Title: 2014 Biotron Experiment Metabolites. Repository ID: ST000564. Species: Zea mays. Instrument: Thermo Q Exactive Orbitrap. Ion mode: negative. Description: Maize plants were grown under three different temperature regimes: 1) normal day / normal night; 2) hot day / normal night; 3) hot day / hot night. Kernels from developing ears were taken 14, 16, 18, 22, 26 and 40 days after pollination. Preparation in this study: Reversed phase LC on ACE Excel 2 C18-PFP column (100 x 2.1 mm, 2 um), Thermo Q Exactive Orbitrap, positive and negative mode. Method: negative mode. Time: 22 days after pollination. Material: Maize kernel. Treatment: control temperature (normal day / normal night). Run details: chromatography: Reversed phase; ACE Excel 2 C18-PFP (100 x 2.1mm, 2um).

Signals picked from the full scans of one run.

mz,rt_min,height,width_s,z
224.9110,0.84,8.3e4,5,-
354.1518,0.84,8.1e4,2,-
123.0087,0.84,7.5e4,2,-
258.0555,0.84,6.8e4,2,-
190.9282,0.84,6.5e4,2,-
116.0352,0.84,6.3e4,9,-
126.9050,0.84,5.9e4,2,-
293.0490,0.85,4.2e5,3,-
187.1199,0.85,4.1e5,1,-
132.0666,0.85,3.8e5,3,-
295.0637,0.85,3.7e5,2,-
78.9584,0.85,3.5e5,1,-
213.0169,0.85,2.3e5,2,-
299.1176,0.85,1.4e5,1,-
208.0542,0.85,1.4e5,4,-
220.0824,0.85,1.1e5,2,-
156.9752,0.85,1.1e5,1,-
301.1337,0.85,9.8e4,1,-
185.0219,0.85,9.6e4,2,-
197.0217,0.85,9.5e4,2,-
411.0911,0.85,9.1e4,2,-
282.0647,0.85,7.8e4,2,-
356.1671,0.85,7.7e4,2,-
118.0145,0.85,7.2e4,2,-
73.0287,0.85,6.9e4,4,-
168.9908,0.85,6.2e4,2,-
85.0038,0.85,5.8e4,3,-
157.0367,0.85,2.8e5,1,-
329.1081,0.85,2.6e5,1,-
266.0876,0.85,2.3e5,3,-
289.1148,0.85,2.0e5,2,-
308.0983,0.85,1.8e5,2,-
203.0196,0.85,1.6e5,2,-
92.0066,0.85,1.5e5,3,-
202.0718,0.85,7.7e4,3,-
327.0932,0.85,6.2e4,4,-
516.2048,0.86,4.0e5,1,-
355.0878,0.86,4.0e5,3,-
527.1015,0.86,3.6e5,7,-
579.1777,0.86,3.2e5,3,-
75.0080,0.86,2.9e5,6,-
535.0368,0.86,2.9e5,3,-
697.2033,0.86,2.1e5,2,-
402.0096,0.86,2.0e5,2,-
829.2922,0.86,1.9e5,1,-
515.2206,0.86,1.7e5,7,-
182.0457,0.86,1.7e5,2,-
260.0885,0.86,1.3e5,3,-
105.0189,0.86,3.5e5,2,-
537.1659,0.86,2.4e5,4,-
563.1452,0.86,1.9e5,2,-
233.1140,0.86,1.5e5,3,-
783.2062,0.86,1.5e5,2,-
453.0779,0.86,9.5e4,2,-
524.1608,0.87,3.9e5,3,-
522.1490,0.87,3.8e5,2,1
543.1099,0.87,3.6e5,2,-
501.1935,0.87,3.4e5,2,-
415.1101,0.87,3.2e5,3,-
313.1139,0.87,3.1e5,4,-
388.0969,0.87,2.6e5,3,-
609.1324,0.87,2.6e5,2,-
885.2259,0.87,2.3e5,2,2
71.0119,0.87,2.2e5,2,-
236.0773,0.87,2.1e5,1,-
165.0765,0.87,1.6e5,1,-
192.0593,0.87,1.4e5,2,-
177.0335,0.87,1.4e5,1,-
425.1412,0.87,1.2e5,5,-
796.6991,0.87,6.9e4,2,-
274.1041,0.88,2.7e5,2,-
387.9049,0.88,2.5e5,2,-
966.2537,0.88,2.3e5,3,2
207.0142,0.88,1.9e5,2,-
644.6494,0.88,1.5e5,2,-
412.1453,0.88,1.5e5,2,-
386.3193,0.88,1.3e5,3,-
480.1114,0.88,6.9e4,3,-
90.7566,0.88,5.8e4,2,-
588.0737,0.88,4.2e5,3,1
664.1591,0.88,2.8e5,2,-
861.2721,0.88,2.2e5,2,-
780.1886,0.88,2.1e5,2,-
515.2072,0.88,2.1e5,1,-
405.1068,0.88,1.9e5,3,-
503.1618,0.88,1.8e5,2,-
528.1674,0.88,1.5e5,3,-
540.1334,0.88,1.5e5,2,-
203.1035,0.88,1.4e5,2,-
322.0436,0.88,5.2e4,4,-
725.6797,0.89,3.8e5,2,2
732.2079,0.89,3.5e5,3,2
445.1183,0.89,2.6e5,3,-
453.1015,0.89,2.5e5,3,-
513.1222,0.89,2.4e5,9,-
807.7113,0.89,2.0e5,2,-
371.1187,0.89,2.0e5,4,-
112.0150,0.89,1.5e5,2,-
299.0982,0.89,1.5e5,7,-
896.7401,0.89,1.4e5,2,2
724.2489,0.89,1.3e5,3,-
619.2194,0.89,1.2e5,2,-
620.2034,0.89,1.1e5,3,-
461.1513,0.89,3.5e5,5,-
486.1451,0.89,2.4e5,6,-
489.1834,0.89,2.3e5,8,-
509.1271,0.89,2.1e5,3,-
903.7666,0.89,2.0e5,1,2
145.0142,0.89,1.1e5,2,-
205.0352,0.89,5.5e4,5,-
236.0231,0.90,3.8e5,4,-
603.1170,0.90,2.4e5,3,-
688.1727,0.90,1.8e5,7,-
587.1441,0.90,1.3e5,1,-
85.0289,0.90,8.7e4,1,-
121.0043,0.90,4.1e4,2,-
797.2173,0.90,2.7e5,11,-
425.0708,0.90,2.3e5,3,-
829.2942,0.90,1.7e5,2,-
441.0336,0.90,1.6e5,21,-
411.1259,0.90,1.5e5,4,-
418.1124,0.90,1.3e5,3,-
459.0451,0.90,1.3e5,10,-
447.1540,0.90,1.2e5,5,-
93.0074,0.90,1.1e5,2,-
496.1779,0.90,1.0e5,7,-
110.9851,0.90,9.9e4,4,-
854.2185,0.90,9.0e4,3,-
96.0087,0.90,8.9e4,2,-
123.0087,0.90,8.8e4,3,-
159.0773,0.90,8.3e4,3,-
555.0376,0.91,2.2e5,3,-
868.2336,0.91,1.9e5,4,-
512.1014,0.91,1.6e5,4,-
285.0824,0.91,1.1e5,4,-
450.1285,0.91,1.1e5,4,-
943.2528,0.91,9.0e4,5,-
606.1877,0.91,8.2e4,2,-
463.1124,0.91,7.4e4,3,-
139.0035,0.91,7.4e4,5,-
529.1886,0.91,3.9e4,4,-
71.0131,0.91,2.8e5,3,-
517.0709,0.91,1.9e5,6,-
703.0990,0.91,9.7e4,2,-
158.9785,0.91,9.2e4,3,-
173.1043,0.91,8.6e4,5,-
173.0089,0.91,8.3e4,3,-
410.1000,0.91,7.1e4,4,-
897.1532,0.91,6.8e4,2,-
538.1711,0.91,5.8e4,3,-
442.0166,0.91,5.8e4,3,-
157.0365,0.91,3.8e4,5,-
429.1244,0.92,3.8e5,7,1
539.0633,0.92,3.5e5,4,1
347.0749,0.92,1.5e5,4,-
463.0451,0.92,1.5e5,4,-
196.0541,0.92,1.0e5,3,-
835.1738,0.92,8.3e4,2,-
173.0929,0.92,7.6e4,4,-
103.0145,0.92,6.5e4,2,-
222.0617,0.92,6.3e4,5,-
610.0786,0.92,6.2e4,2,-
74.0240,0.92,6.2e4,3,-
457.1669,0.92,6.2e4,2,-
426.1243,0.92,6.0e4,6,-
373.1349,0.92,5.8e4,3,-
524.0922,0.92,5.7e4,5,-
513.0179,0.92,5.7e4,4,-
196.9469,0.92,5.6e4,3,-
608.1207,0.92,5.6e4,3,-
359.1096,0.92,3.2e4,2,-
526.1182,0.92,4.0e5,4,1
293.0490,0.92,3.4e5,4,-
445.0727,0.92,3.1e5,8,-
300.1299,0.92,2.9e5,3,-
214.0329,0.92,2.8e5,6,-
269.0879,0.92,2.3e5,3,-
83.0245,0.92,2.1e5,4,-
229.0230,0.92,1.5e5,3,-
180.9308,0.92,1.4e5,3,-
819.1541,0.92,1.4e5,4,-
284.0987,0.92,1.4e5,3,-
114.0196,0.92,1.3e5,7,-
230.0066,0.92,1.3e5,4,-
164.9473,0.92,9.5e4,5,-
798.2215,0.92,8.9e4,3,-
168.0276,0.92,8.3e4,4,-
80.9742,0.92,8.1e4,4,-
154.0621,0.92,8.0e4,4,-
458.1514,0.92,7.8e4,2,-
251.9888,0.92,7.4e4,4,-
134.0343,0.92,7.0e4,5,-
328.1437,0.92,7.0e4,3,-
311.1087,0.92,6.4e4,2,-
144.0382,0.92,6.4e4,3,-
103.0033,0.92,6.3e4,3,-
869.2380,0.92,5.8e4,4,-
85.0037,0.92,5.7e4,4,-
115.0147,0.92,5.7e4,4,-
120.0382,0.92,5.6e4,2,-
